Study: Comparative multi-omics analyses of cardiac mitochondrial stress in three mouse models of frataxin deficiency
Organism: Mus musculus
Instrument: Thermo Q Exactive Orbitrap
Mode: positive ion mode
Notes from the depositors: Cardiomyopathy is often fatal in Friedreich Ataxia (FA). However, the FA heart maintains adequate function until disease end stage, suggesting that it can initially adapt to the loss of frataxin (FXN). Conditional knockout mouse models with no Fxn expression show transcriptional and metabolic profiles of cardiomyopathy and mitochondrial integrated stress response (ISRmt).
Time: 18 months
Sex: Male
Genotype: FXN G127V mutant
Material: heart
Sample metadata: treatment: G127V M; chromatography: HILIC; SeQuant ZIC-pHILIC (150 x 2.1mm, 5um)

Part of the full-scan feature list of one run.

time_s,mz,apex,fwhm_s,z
763,120.966,4.4e4,19,-
763,340.081,2.5e4,17,-
763,333.086,2.3e4,15,-
763,531.865,2.2e4,9,-
764,460.824,9.6e4,15,-
764,224.032,4.9e4,14,-
764,480.936,3.2e4,14,-
764,212.106,2.4e4,12,-
765,144.982,2.9e5,45,-
765,207.006,1.6e5,14,-
765,416.873,1.6e5,30,-
765,276.108,1.2e5,18,-
765,263.053,1.2e5,13,-
765,358.876,7.4e4,39,-
765,436.866,6.0e4,43,-
765,285.035,4.0e4,12,-
765,206.067,3.5e4,26,-
766,260.053,1.3e5,18,-
766,502.918,3.5e4,19,-
766,279.066,3.0e4,19,-
766,130.123,3.0e4,307,-
766,382.960,2.8e4,12,-
766,497.963,2.2e4,12,-
768,291.130,2.7e5,13,1
768,338.902,4.6e4,43,-
768,688.067,3.2e4,19,-
768,436.880,3.1e4,34,-
769,404.942,2.5e4,10,-
769,710.049,2.5e4,16,-
769,183.077,2.3e4,13,-
770,225.016,1.3e5,19,-
770,298.993,5.8e4,18,-
770,155.010,2.8e4,44,-
772,262.140,1.2e5,14,-
772,306.095,5.2e4,18,-
772,402.056,5.0e4,22,-
772,145.050,2.6e4,23,-
772,503.057,2.4e4,9,-
772,366.081,2.2e4,12,-
773,402.978,1.4e5,17,-
773,305.001,1.3e5,22,-
773,521.067,1.1e5,13,-
773,543.049,1.1e5,13,-
773,494.938,5.4e4,14,-
773,322.090,5.1e4,13,-
773,478.960,4.9e4,18,-
773,565.031,4.8e4,12,-
773,127.039,4.5e4,19,-
773,266.043,3.7e4,16,-
773,290.146,3.7e4,12,-
773,578.927,2.7e4,14,-
773,284.053,2.3e4,10,-
773,494.107,2.2e4,7,-
774,631.150,6.1e4,13,-
774,123.051,2.3e4,319,-
774,600.909,2.3e4,8,-
776,305.080,3.0e4,13,-
776,266.160,2.4e4,26,-
777,219.005,3.6e4,13,-
777,424.960,3.4e4,17,-
777,500.957,2.9e4,14,-
778,273.037,4.7e4,16,-
778,221.150,4.5e4,16,-
778,313.029,3.5e4,17,-
778,193.002,3.0e4,292,-
779,263.028,6.3e4,44,-
781,438.855,5.5e4,32,-
781,74.071,2.7e4,34,-
781,559.159,2.6e4,17,-
782,151.626,2.9e4,20,-
782,222.113,2.6e4,296,-
782,550.822,2.4e4,29,-
782,118.050,2.3e4,38,-
782,222.001,2.2e4,22,-
783,427.096,1.4e5,14,-
783,297.917,3.9e4,22,-
783,458.847,3.5e4,24,-
785,474.825,2.5e4,17,-
785,166.055,2.4e4,12,-
785,148.004,2.3e4,29,-
786,380.858,4.8e4,25,-
786,449.077,3.7e4,13,-
787,300.984,7.3e4,50,-
787,330.073,7.2e4,36,-
787,452.844,6.2e4,36,-
787,382.866,4.5e4,18,-
787,192.113,2.4e4,25,-
789,262.907,2.0e5,22,-
789,183.975,1.3e5,40,-
789,164.930,7.4e4,21,-
789,360.884,5.8e4,26,-
789,688.138,5.1e4,13,-
789,379.916,5.0e4,25,-
789,395.894,4.8e4,27,-
789,243.074,4.1e4,30,-
789,158.922,3.5e4,38,-
790,240.925,1.6e5,39,-
790,316.961,1.0e5,49,-
790,460.837,6.9e4,18,-
790,390.912,3.6e4,10,-
790,275.935,3.6e4,44,-
790,478.836,2.4e4,12,-
790,300.892,2.4e4,12,-
790,354.867,2.2e4,14,-
790,96.064,2.2e4,22,-
791,284.197,3.4e4,64,-
793,374.934,3.6e4,13,-
793,458.862,3.1e4,16,-
793,258.046,2.8e4,12,-
793,390.985,2.8e4,10,-
793,260.035,2.7e4,12,-
793,317.984,2.3e4,12,-
794,166.050,7.8e4,73,-
794,311.979,6.1e4,14,-
794,296.002,5.3e4,15,-
794,298.952,3.0e4,12,-
794,293.008,2.7e4,9,-
794,333.961,2.6e4,13,-
794,354.941,2.2e4,8,-
795,386.047,2.9e5,17,1
795,160.076,1.4e5,101,-
795,178.993,1.1e5,14,-
795,177.102,7.7e4,105,-
795,214.029,3.9e4,13,-
795,506.007,3.7e4,14,-
795,316.985,2.7e4,13,-
795,193.097,2.6e4,130,-
796,147.113,1.6e5,21,-
796,255.029,5.0e4,15,-
796,150.066,2.3e4,275,-
798,114.063,2.7e4,36,-
798,204.148,2.7e4,15,-
798,122.086,2.3e4,42,-
799,727.123,2.7e4,8,-
800,152.057,2.2e5,17,-
800,589.045,1.0e5,18,1
800,617.101,3.0e4,14,-
800,310.087,2.7e4,22,-
800,600.908,2.3e4,16,-
800,567.062,2.2e4,9,-
802,405.010,2.3e5,18,1
802,422.036,1.9e5,26,-
802,624.096,1.4e5,12,1
802,646.078,8.4e4,12,-
802,665.040,4.9e4,13,-
802,322.090,3.9e4,12,-
802,366.097,3.6e4,13,-
802,402.056,2.8e4,12,-
802,302.064,2.4e4,9,-
802,611.027,2.3e4,16,-
803,284.053,1.0e5,16,-
803,849.075,3.3e4,12,-
803,306.095,3.2e4,10,-
803,827.094,3.0e4,9,-
804,260.053,9.9e4,16,-
804,538.083,6.1e4,14,-
804,364.100,2.2e4,6,-
805,543.050,3.1e5,13,1
805,207.005,2.4e5,14,-
805,140.011,1.6e5,16,-
805,389.096,1.6e5,13,-
805,565.031,1.1e5,13,-
805,98.984,1.1e5,17,-
805,266.042,7.3e4,14,-
805,359.085,5.8e4,17,-
805,242.042,4.2e4,14,-
805,494.938,4.2e4,19,-
805,340.011,4.1e4,13,-
805,109.029,3.5e4,16,-
805,259.191,3.0e4,295,-
805,503.057,2.8e4,10,-
807,305.001,1.9e5,20,-
807,298.993,4.8e4,16,-
807,478.961,3.5e4,17,-
807,437.988,3.1e4,16,-
807,803.080,3.1e4,9,-
807,781.097,2.8e4,8,-
807,825.061,2.5e4,8,-
808,402.978,1.5e5,22,-
808,494.107,3.1e4,16,-
808,309.166,2.5e4,14,-
809,180.077,2.3e4,207,-
811,255.098,2.0e5,46,1
811,370.253,5.4e4,28,-
811,424.960,4.4e4,22,-
812,190.098,1.1e5,72,-
812,155.045,3.3e4,340,-
812,351.069,2.9e4,13,-
813,416.374,6.0e4,162,-
813,333.058,3.1e4,16,-
813,74.071,2.5e4,22,-
815,369.250,3.2e5,26,-
815,744.083,1.2e5,15,1
815,173.071,5.1e4,94,-
815,426.992,4.0e4,15,-
815,566.079,3.2e4,12,-
815,395.894,3.0e4,17,-
816,192.066,2.9e4,293,-
816,87.055,2.5e4,294,-
817,185.129,1.3e5,22,-
